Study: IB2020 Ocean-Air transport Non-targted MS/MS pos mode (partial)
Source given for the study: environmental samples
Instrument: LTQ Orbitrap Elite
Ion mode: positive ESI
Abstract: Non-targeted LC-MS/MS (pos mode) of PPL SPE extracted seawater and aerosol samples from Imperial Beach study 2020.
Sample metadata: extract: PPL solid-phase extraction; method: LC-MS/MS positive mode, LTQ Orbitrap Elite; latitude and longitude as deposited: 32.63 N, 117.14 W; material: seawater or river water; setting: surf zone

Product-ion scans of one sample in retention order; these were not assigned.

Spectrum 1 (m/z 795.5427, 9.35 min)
104.1068;1
795.5404;100

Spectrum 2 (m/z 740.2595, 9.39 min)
58.0654;1
59.0732;2
93.0698;1
104.1064;2
119.0853;1
132.1013;4
184.0743;1
190.1066;4
192.1231;1
248.1498;1
264.1445;2
320.1706;4
321.1741;1
360.1985;2
374.2163;2
387.2225;2
388.2304;1
400.2307;5
401.2368;2
424.2337;1
426.2506;2
427.2537;1
440.2625;2
441.2659;1
466.2768;1
480.2963;1
506.3087;1
574.3713;100
575.3748;37
576.3825;51
577.3891;9
578.3942;8
611.3455;2
612.3494;5
702.2784;1
740.2535;3

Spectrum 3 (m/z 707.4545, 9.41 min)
104.1062;1
149.9939;1
184.0726;2
261.7851;1
635.2212;2
677.2397;4
678.2196;1
693.2315;3
707.4525;100

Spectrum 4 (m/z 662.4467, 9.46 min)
104.1069;2
159.0655;3
192.1226;2
313.2737;3
406.2072;5
471.3313;4
472.3359;3
486.3721;4
662.4443;100

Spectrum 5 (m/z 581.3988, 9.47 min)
51.9852;2
55.9179;2
58.9713;3
96.8810;2
99.9036;3
110.8971;2
183.7991;3
198.0706;3
202.0447;3
235.1498;4
245.2527;3
253.1956;3
259.3051;3
262.9799;2
335.2730;3
372.9372;3
429.2295;3
490.5243;3
545.4676;3
560.4857;3
563.3895;4
566.2474;3
581.4020;100

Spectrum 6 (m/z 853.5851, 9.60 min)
104.1061;1
113.1190;1
184.0725;1
216.2016;1
311.2908;2
312.0378;1
333.9070;1
453.5087;1
465.6788;1
492.4713;1
563.1624;1
853.5824;100

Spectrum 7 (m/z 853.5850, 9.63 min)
104.1065;2
108.8793;1
132.1019;1
146.8724;1
184.0728;2
211.2656;1
311.2932;2
473.1043;1
853.5814;100

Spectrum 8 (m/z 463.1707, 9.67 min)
92.9581;36
93.0693;54
95.0850;51
107.0853;95
109.1007;77
121.1007;100
123.0802;48
123.1166;54
133.1006;92
135.1166;55
137.0954;50
145.1007;53
147.1163;45
149.0953;57
151.1114;53
152.0241;36
159.1166;71
161.0955;52
161.1320;45
163.1470;38
165.0906;45
172.8023;33
177.0900;47
183.1160;34
185.1314;54
189.1266;35
199.1108;35
199.1467;36
201.1278;36
228.7665;34
241.1560;40
259.8906;34
267.1743;35
269.1528;36
435.1460;61
445.2756;84

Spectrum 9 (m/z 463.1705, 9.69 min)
81.0696;49
95.0852;83
107.0852;46
109.0647;36
109.1010;63
123.1167;27
133.1010;38
135.1169;69
137.0962;37
145.1020;44
147.1169;44
149.0966;50
149.1325;29
157.1020;38
159.1171;49
161.1326;60
171.1168;30
175.1119;37
177.1283;45
185.1319;29
187.1503;29
189.1280;45
211.1500;29
215.0880;30
243.0461;46
273.1840;36
285.1842;28
427.2995;50
435.1441;47
440.1508;38
445.2732;100
455.9935;28

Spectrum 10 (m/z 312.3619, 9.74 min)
303.0188;1
312.3613;100

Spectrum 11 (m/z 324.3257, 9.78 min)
323.9995;2
324.0926;18
324.3250;100

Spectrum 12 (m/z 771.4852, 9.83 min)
133.1005;1
184.0721;1
771.4825;100

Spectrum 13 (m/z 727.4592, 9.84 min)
727.4570;100
727.5675;3
727.6180;3

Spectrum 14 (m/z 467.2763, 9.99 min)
81.0695;40
83.0850;31
95.0850;77
107.0851;41
109.1005;94
119.0852;34
121.1011;47
123.1161;47
125.0955;38
133.1008;43
135.0805;34
135.1164;51
137.0956;39
145.1006;32
147.1165;38
149.0954;43
149.1321;36
159.1165;37
163.1114;38
163.1480;29
171.1163;38
173.1326;37
175.1112;29
183.0625;33
187.1117;30
189.1272;37
194.0802;100
213.1640;31
231.1372;31
421.3124;87
423.3234;37
435.2477;43
439.1437;36
449.2527;54
449.3096;76
462.1570;38

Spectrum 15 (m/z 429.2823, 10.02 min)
81.0696;62
95.0851;71
107.0852;36
109.1008;79
117.0539;47
119.0852;41
121.1006;75
123.1161;60
133.1008;50
135.1165;53
137.1320;38
145.1006;47
147.1162;63
149.0962;38
149.1323;37
157.1015;36
159.1170;42
161.0958;31
161.1314;52
163.1478;43
173.1321;40
175.1119;35
175.1480;40
187.1472;32
189.1264;48
221.0966;53
340.3302;56
369.2386;31
379.2617;36
383.2925;38
393.2757;62
397.2255;89
397.2715;38
411.2419;32
411.2869;100
411.3332;60

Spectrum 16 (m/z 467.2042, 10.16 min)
62.9814;1
89.0591;1
133.0856;1
198.9641;42
199.9669;1
224.9432;2
242.9538;33
243.9571;2
311.0889;54
312.0920;6
337.0673;2
355.0785;100
356.0817;13
467.2033;96

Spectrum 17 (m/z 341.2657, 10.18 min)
340.3926;100
341.2061;2
341.2654;58
341.3955;28

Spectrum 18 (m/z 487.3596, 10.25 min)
81.0692;1
95.0845;1
109.1003;1
117.0542;1
123.1161;1
135.1157;1
470.4311;1
487.3527;100

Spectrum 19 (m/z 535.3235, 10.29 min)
533.2782;1
535.3241;100

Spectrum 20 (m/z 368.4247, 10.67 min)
367.0983;4
367.2018;1
368.1073;100
368.4239;52

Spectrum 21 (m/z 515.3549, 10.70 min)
514.3342;1
515.2509;10
515.3524;100

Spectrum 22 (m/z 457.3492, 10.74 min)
69.0695;3
81.0693;4
83.0849;3
93.0691;2
95.0849;6
97.1006;5
107.0846;3
109.1006;5
119.0845;2
121.1005;5
123.1165;5
133.1002;3
135.0794;2
135.1163;3
137.1315;3
145.1005;3
147.1167;3
149.0958;3
149.1321;4
159.1162;3
161.1317;2
163.1104;2
163.1468;2
165.0898;2
171.1155;2
173.1310;2
189.1258;2
275.1613;2
299.1974;2
327.2296;2
407.2906;2
425.2596;2
439.2646;2
439.3084;4
439.3529;4
457.3516;100

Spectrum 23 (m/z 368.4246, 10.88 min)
368.0591;2
368.1089;8
368.4238;100

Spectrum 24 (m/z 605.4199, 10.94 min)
459.2166;5
460.2187;1
485.2324;2
499.2119;1
504.2102;1
513.2265;2
514.2319;1
517.2565;1
529.2577;1
545.2529;100
546.2559;39
547.2606;1
573.2473;20
574.2505;9
605.4157;2

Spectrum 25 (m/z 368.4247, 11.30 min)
367.1047;2
367.2031;1
368.1089;8
368.4237;100

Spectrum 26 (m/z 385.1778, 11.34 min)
81.0697;1
95.0849;1
109.1008;1
121.1007;1
123.1168;1
133.1013;1
135.1171;1
145.1007;1
147.1167;1
149.1323;1
159.1168;1
163.1481;1
177.1642;1
189.1643;1
245.1311;1
301.1948;1
353.2484;1
367.2968;1
367.3354;1
385.1791;100

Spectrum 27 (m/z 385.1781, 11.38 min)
109.1007;1
123.1163;1
149.1320;1
343.2621;1
353.2480;1
367.2959;1
385.1778;100

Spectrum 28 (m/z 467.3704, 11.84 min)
109.1012;1
142.9385;1
243.1187;2
254.2470;100
267.2785;14
285.2891;76
327.0764;2
355.0787;1
397.1552;1
467.3696;59

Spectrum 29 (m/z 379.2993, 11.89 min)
75.0123;2
83.0855;4
86.0878;3
95.0855;2
97.1011;3
105.0699;2
111.1168;3
123.1167;2
127.1342;2
132.9758;2
149.9041;2
155.0849;2
183.1165;4
249.1615;2
253.1575;2
267.1734;5
268.1809;3
288.9598;2
315.0672;2
361.2876;3
379.2978;100

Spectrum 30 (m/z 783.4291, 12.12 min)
158.0811;1
194.1613;1
218.1011;1
244.9233;2
270.9852;10
273.1788;8
329.0264;4
453.2841;2
555.2183;100
583.7273;1
765.1899;2
783.4251;46

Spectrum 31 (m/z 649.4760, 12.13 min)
56.9850;1
60.9443;2
72.8826;2
87.8867;1
98.0530;1
99.0278;2
128.0316;2
163.8244;2
256.2069;1
387.1695;3
407.2482;4
421.2647;18
435.2799;18
468.5532;3
492.2969;2
537.2689;4
556.1557;2
562.4365;3
649.4717;100

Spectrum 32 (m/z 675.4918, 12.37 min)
417.2729;2
418.2730;1
435.2813;79
436.2842;17
449.2967;2
555.4216;1
657.4816;3
658.4751;1
675.4821;100

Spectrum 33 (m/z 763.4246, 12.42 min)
54.9640;1
62.9891;2
72.0904;2
82.9086;1
89.9268;2
90.8876;2
95.0719;2
119.0562;2
120.9435;2
151.9108;2
152.0200;2
155.9099;2
156.1920;2
195.0015;4
236.2548;2
248.7413;2
255.1779;2
326.2371;3
397.4040;2
402.9972;2
404.8350;2
435.3159;2
506.3452;3
507.3528;2
535.4243;5
536.4244;2
537.4349;6
578.2783;2
643.4633;3
655.1675;2
763.4212;100

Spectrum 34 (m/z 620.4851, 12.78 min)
161.1257;1
273.1786;1
281.2091;1
295.2244;1
334.2341;6
335.2373;1
348.2494;21
349.2521;3
362.2648;40
363.2674;6
620.4838;100

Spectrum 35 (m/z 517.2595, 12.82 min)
488.2163;1
517.2574;100

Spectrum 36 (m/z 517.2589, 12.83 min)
262.2518;1
263.2572;1
488.2154;1
502.2328;1
517.2577;100

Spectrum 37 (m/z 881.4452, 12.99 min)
53.0629;1
53.9564;1
80.0668;1
81.9801;2
92.9177;2
99.1378;2
144.1151;2
198.2219;2
200.2418;2
267.2397;2
270.9848;29
283.0782;2
284.7609;2
288.9962;5
321.1791;18
323.0406;2
323.1942;16
329.0262;21
357.2389;2
391.7635;2
457.8148;2
480.5394;2
481.2363;2
492.8900;2
501.2830;3
552.3505;2
603.2178;100
604.2205;8
605.2337;81
605.3083;2
606.2316;6
686.2649;2
821.4251;2
881.4434;67

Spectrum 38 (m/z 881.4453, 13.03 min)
53.9533;1
71.0500;1
75.0613;1
93.0431;1
128.1423;1
136.1626;1
225.1360;1
230.9948;3
270.9849;26
282.0252;2
288.9970;5
308.7842;1
315.3463;1
321.1787;16
323.0404;3
323.1954;15
325.1009;1
329.0268;18
350.3216;1
355.2248;3
382.7459;1
482.4489;1
501.2802;1
533.7238;1
540.7907;1
552.3500;3
563.7934;1
603.2183;100
604.2198;7
605.2343;68
606.2382;7
624.3435;2
851.3593;1
881.4422;62

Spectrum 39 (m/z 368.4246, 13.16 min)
368.1075;9
368.4232;100

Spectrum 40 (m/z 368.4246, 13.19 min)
368.1075;11
368.4233;100
